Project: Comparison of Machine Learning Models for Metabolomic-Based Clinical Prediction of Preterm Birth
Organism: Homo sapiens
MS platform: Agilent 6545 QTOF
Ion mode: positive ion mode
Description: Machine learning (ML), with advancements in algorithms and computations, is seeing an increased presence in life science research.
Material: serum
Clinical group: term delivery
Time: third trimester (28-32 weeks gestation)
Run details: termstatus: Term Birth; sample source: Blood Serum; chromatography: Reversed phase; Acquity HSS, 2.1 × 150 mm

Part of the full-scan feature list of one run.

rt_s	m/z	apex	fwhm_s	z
237	488.271	7.7e2	4	-
237	444.245	7.1e2	24	-
238	176.068	2.1e3	4	-
238	255.170	1.4e3	3	-
238	182.115	9.6e2	4	-
238	471.256	5.3e2	26	-
238	544.280	5.2e2	18	-
238	247.078	5.2e2	4	-
238	345.177	1.3e3	3	-
238	170.081	8.9e2	4	-
238	124.075	7.7e2	4	-
238	101.020	6.3e2	3	-
238	320.124	5.5e2	4	-
238	263.073	8.3e2	3	-
238	343.030	7.4e2	3	-
238	211.057	6.0e2	5	-
238	269.184	4.8e2	3	-
239	499.251	1.3e3	3	1
239	202.048	2.0e3	3	-
239	183.100	9.3e2	9	-
239	548.292	5.6e2	9	-
239	183.062	2.4e3	4	-
239	543.277	1.6e3	19	-
239	405.217	7.3e2	8	-
240	388.219	2.9e3	3	-
240	764.429	2.2e3	6	-
240	147.030	8.2e2	52	-
240	655.348	7.4e2	6	-
240	559.308	2.9e3	12	-
240	386.203	1.9e3	14	-
240	257.098	9.6e2	10	-
240	427.230	6.4e2	7	-
240	284.159	6.4e2	3	-
240	840.453	5.0e2	21	-
240	69.994	4.9e2	37	-
240	686.371	5.4e2	12	-
240	335.157	4.9e2	5	-
240	167.031	4.9e2	3	-
241	151.073	2.0e3	4	-
241	189.013	1.5e3	3	-
241	631.329	5.5e2	13	-
241	728.382	1.7e3	5	1
241	199.057	1.4e3	4	-
241	305.147	1.3e3	4	-
241	557.293	9.5e2	19	-
241	188.069	7.4e2	5	-
241	519.315	6.4e2	17	-
241	601.318	5.4e2	8	-
241	179.067	1.6e3	4	-
241	363.161	1.1e3	4	-
241	543.304	5.5e2	16	-
242	657.364	3.2e3	11	1
242	612.334	1.1e3	19	1
242	839.450	1.1e3	19	-
242	603.333	7.2e2	9	-
242	301.151	6.0e2	4	-
242	570.323	5.1e2	11	-
242	215.024	5.1e2	11	-
242	239.088	1.8e3	4	-
242	180.099	1.5e3	6	-
242	255.120	1.4e3	9	-
242	154.122	9.6e2	4	-
242	208.094	8.9e2	4	-
242	290.158	7.4e2	4	-
242	287.144	6.4e2	4	-
242	277.117	5.6e2	3	-
242	226.105	5.0e2	8	-
242	275.139	1.8e3	7	1
242	667.376	1.4e3	13	-
242	253.104	1.1e3	4	-
242	387.206	4.9e2	14	-
243	595.326	9.4e2	14	-
243	283.114	5.1e2	15	-
243	202.085	4.8e2	3	-
243	536.269	1.1e3	3	1
243	293.146	6.5e2	3	-
244	167.067	3.5e3	3	1
244	196.058	1.7e3	3	-
244	196.097	1.3e3	4	-
244	213.073	1.0e3	3	-
244	524.282	2.0e3	8	-
244	192.100	8.3e2	16	-
244	463.289	1.1e3	3	-
245	442.230	5.2e2	9	-
245	616.368	1.6e3	11	1
245	165.048	1.1e3	3	-
245	308.688	9.3e2	11	-
245	525.284	6.9e2	8	-
245	293.185	1.1e3	3	-
245	327.661	5.2e2	10	-
245	185.078	1.6e3	4	-
245	211.057	1.1e3	4	-
245	753.449	7.0e2	2	-
246	414.198	1.1e3	4	1
246	361.181	9.3e2	3	-
246	449.243	6.5e2	7	-
246	206.153	5.5e2	5	-
246	97.065	5.2e2	11	-
246	115.038	5.0e2	12	-
246	300.148	1.1e3	6	-
